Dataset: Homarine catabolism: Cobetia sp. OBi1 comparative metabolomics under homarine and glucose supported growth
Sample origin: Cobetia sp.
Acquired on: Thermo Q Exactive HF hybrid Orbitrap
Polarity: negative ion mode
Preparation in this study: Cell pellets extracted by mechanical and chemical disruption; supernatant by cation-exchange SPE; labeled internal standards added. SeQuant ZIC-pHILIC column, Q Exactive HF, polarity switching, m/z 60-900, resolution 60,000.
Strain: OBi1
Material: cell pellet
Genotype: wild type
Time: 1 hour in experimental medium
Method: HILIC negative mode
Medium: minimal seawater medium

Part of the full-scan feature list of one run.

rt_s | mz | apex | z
705 | 131.036 | 1.9e5 | -
705 | 287.050 | 1.5e5 | -
705 | 245.078 | 9.1e4 | -
705 | 194.004 | 5.5e4 | -
705 | 108.056 | 5.3e4 | -
705 | 94.997 | 5.0e4 | -
705 | 95.984 | 4.0e4 | -
705 | 183.067 | 4.0e4 | -
705 | 227.067 | 3.7e4 | -
705 | 216.012 | 3.3e4 | -
706 | 154.011 | 2.7e5 | -
706 | 196.054 | 4.7e4 | -
706 | 169.986 | 4.2e4 | -
706 | 108.039 | 3.9e4 | -
706 | 348.054 | 3.9e4 | -
706 | 203.093 | 3.7e4 | -
707 | 61.027 | 6.3e4 | -
707 | 133.026 | 5.7e4 | -
707 | 159.011 | 4.2e4 | -
707 | 99.044 | 3.4e4 | -
707 | 169.098 | 3.3e4 | -
707 | 239.140 | 3.0e4 | -
708 | 383.973 | 9.7e4 | -
708 | 212.016 | 6.0e4 | -
708 | 132.867 | 4.8e4 | -
708 | 215.033 | 4.3e4 | -
708 | 78.972 | 3.7e4 | -
709 | 61.005 | 4.8e4 | -
709 | 327.978 | 4.7e4 | -
709 | 216.089 | 3.5e4 | -
709 | 114.055 | 3.5e4 | -
709 | 306.996 | 3.4e4 | -
709 | 158.046 | 3.3e4 | -
709 | 93.045 | 3.0e4 | -
710 | 93.019 | 3.1e4 | -
710 | 132.085 | 3.0e4 | -
711 | 65.997 | 1.1e5 | -
711 | 76.003 | 7.7e4 | -
711 | 316.017 | 6.1e4 | -
711 | 177.040 | 3.7e4 | -
711 | 195.906 | 3.4e4 | -
711 | 107.037 | 3.3e4 | -
712 | 235.954 | 1.5e5 | -
712 | 300.050 | 1.5e5 | -
712 | 239.017 | 8.8e4 | -
712 | 94.740 | 3.0e4 | -
713 | 98.060 | 1.4e5 | -
713 | 155.946 | 1.1e5 | -
713 | 61.017 | 9.3e4 | -
713 | 313.931 | 6.8e4 | -
713 | 196.070 | 4.8e4 | -
713 | 143.054 | 4.6e4 | -
713 | 208.021 | 4.5e4 | -
713 | 93.000 | 3.2e4 | -
714 | 352.998 | 4.2e4 | -
714 | 360.007 | 4.1e4 | -
715 | 156.943 | 7.9e4 | -
715 | 174.962 | 5.9e4 | -
715 | 306.050 | 4.4e4 | -
715 | 185.083 | 4.4e4 | -
715 | 201.078 | 3.9e4 | -
715 | 120.019 | 3.4e4 | -
715 | 92.033 | 3.3e4 | -
715 | 135.030 | 3.2e4 | -
715 | 95.060 | 2.8e4 | -
715 | 84.044 | 2.7e4 | -
716 | 136.051 | 2.4e5 | -
716 | 66.009 | 1.9e5 | -
716 | 122.035 | 1.8e5 | -
716 | 90.009 | 1.1e5 | -
716 | 76.987 | 1.0e5 | -
716 | 149.046 | 8.6e4 | -
716 | 292.892 | 8.1e4 | -
716 | 152.046 | 6.1e4 | -
716 | 104.024 | 5.7e4 | -
716 | 140.046 | 5.3e4 | -
716 | 216.089 | 4.8e4 | -
716 | 229.083 | 3.9e4 | -
716 | 94.004 | 3.4e4 | -
716 | 159.030 | 3.2e4 | -
717 | 174.954 | 2.4e5 | -
717 | 233.924 | 5.9e4 | -
717 | 210.932 | 5.5e4 | -
717 | 93.019 | 2.9e4 | -
717 | 348.870 | 2.7e4 | -
718 | 234.922 | 4.4e4 | -
718 | 558.065 | 3.4e4 | -
718 | 107.037 | 2.8e4 | -
718 | 124.039 | 2.8e4 | -
719 | 208.934 | 1.3e5 | -
719 | 310.903 | 1.3e5 | 1
719 | 531.243 | 5.7e4 | -
719 | 152.035 | 4.7e4 | -
719 | 134.972 | 4.2e4 | -
719 | 227.057 | 3.4e4 | -
719 | 153.030 | 2.7e4 | -
719 | 126.019 | 2.7e4 | -
720 | 88.987 | 6.1e4 | -
720 | 429.125 | 6.0e4 | -
720 | 203.067 | 4.4e4 | -
720 | 175.024 | 3.7e4 | -
720 | 242.052 | 3.1e4 | -
720 | 304.116 | 3.0e4 | -
721 | 194.940 | 2.5e5 | -
721 | 274.105 | 2.0e5 | 1
721 | 192.988 | 7.9e4 | -
721 | 94.963 | 5.2e4 | -
721 | 195.939 | 3.2e4 | -
722 | 144.975 | 1.1e5 | -
722 | 134.046 | 1.1e5 | -
722 | 271.023 | 3.8e4 | -
722 | 300.980 | 3.6e4 | -
722 | 196.937 | 2.8e4 | -
723 | 74.993 | 1.1e5 | -
723 | 61.027 | 5.3e4 | -
723 | 245.115 | 4.3e4 | -
723 | 228.932 | 4.2e4 | -
723 | 124.001 | 3.0e4 | -
725 | 176.929 | 3.5e4 | -
725 | 204.051 | 2.9e4 | -
726 | 146.996 | 2.9e4 | -
726 | 325.185 | 2.7e4 | -
727 | 85.028 | 2.6e5 | -
727 | 97.040 | 1.2e5 | -
727 | 212.132 | 6.9e4 | -
727 | 94.997 | 4.5e4 | -
727 | 160.949 | 4.5e4 | -
727 | 80.974 | 3.8e4 | -
727 | 209.004 | 3.3e4 | -
728 | 169.011 | 1.0e5 | -
728 | 320.996 | 1.0e5 | -
728 | 398.973 | 4.9e4 | -
728 | 139.000 | 4.8e4 | -
728 | 209.024 | 4.2e4 | -
728 | 91.058 | 4.1e4 | -
728 | 328.981 | 3.8e4 | -
729 | 114.935 | 2.2e5 | -
729 | 102.027 | 2.1e5 | -
729 | 120.037 | 1.4e5 | -
729 | 61.017 | 6.8e4 | -
729 | 61.036 | 6.8e4 | -
729 | 171.139 | 4.3e4 | -
729 | 140.993 | 4.2e4 | -
729 | 143.071 | 3.4e4 | -
730 | 316.046 | 2.2e5 | -
730 | 146.024 | 1.4e5 | -
730 | 251.004 | 5.4e4 | -
730 | 366.993 | 4.0e4 | -
730 | 112.003 | 3.0e4 | -
731 | 111.019 | 1.2e5 | -
731 | 313.045 | 7.6e4 | -
731 | 496.994 | 3.1e4 | -
732 | 61.998 | 1.2e5 | -
732 | 337.056 | 8.3e4 | -
732 | 212.130 | 6.7e4 | -
732 | 61.027 | 4.8e4 | -
732 | 231.099 | 4.3e4 | -
732 | 61.010 | 3.6e4 | -
732 | 88.987 | 3.3e4 | -
732 | 372.071 | 3.0e4 | -
733 | 192.998 | 8.9e4 | -
733 | 211.001 | 7.6e4 | -
733 | 157.011 | 7.4e4 | -
733 | 608.080 | 4.0e4 | -
733 | 94.963 | 3.8e4 | -
734 | 345.011 | 1.3e5 | -
734 | 170.009 | 1.2e5 | -
734 | 401.006 | 6.9e4 | -
735 | 628.057 | 4.0e4 | -
736 | 302.534 | 1.7e5 | 2
736 | 168.990 | 1.6e5 | -
736 | 166.996 | 6.9e4 | -
736 | 233.078 | 4.0e4 | -
737 | 111.019 | 1.4e5 | -
737 | 172.062 | 7.7e4 | -
737 | 137.990 | 6.8e4 | -
737 | 318.980 | 4.1e4 | -
737 | 191.093 | 3.7e4 | -
740 | 93.019 | 6.9e4 | -
740 | 197.022 | 6.1e4 | -
740 | 94.004 | 4.1e4 | -
740 | 126.019 | 3.2e4 | -
740 | 391.123 | 2.7e4 | -
740 | 84.044 | 2.7e4 | -
740 | 94.040 | 2.7e4 | -
741 | 111.055 | 2.7e5 | -
741 | 122.035 | 2.4e5 | -
741 | 159.067 | 2.0e5 | -
741 | 124.051 | 1.7e5 | -
741 | 66.009 | 1.6e5 | -
741 | 189.078 | 1.4e5 | -
741 | 499.171 | 1.4e5 | -
741 | 96.008 | 1.4e5 | -
741 | 162.067 | 1.3e5 | -
741 | 121.040 | 1.3e5 | -
741 | 108.019 | 1.2e5 | -
741 | 76.987 | 1.1e5 | -
741 | 76.003 | 1.1e5 | -
741 | 125.035 | 1.0e5 | -
741 | 190.073 | 7.8e4 | -
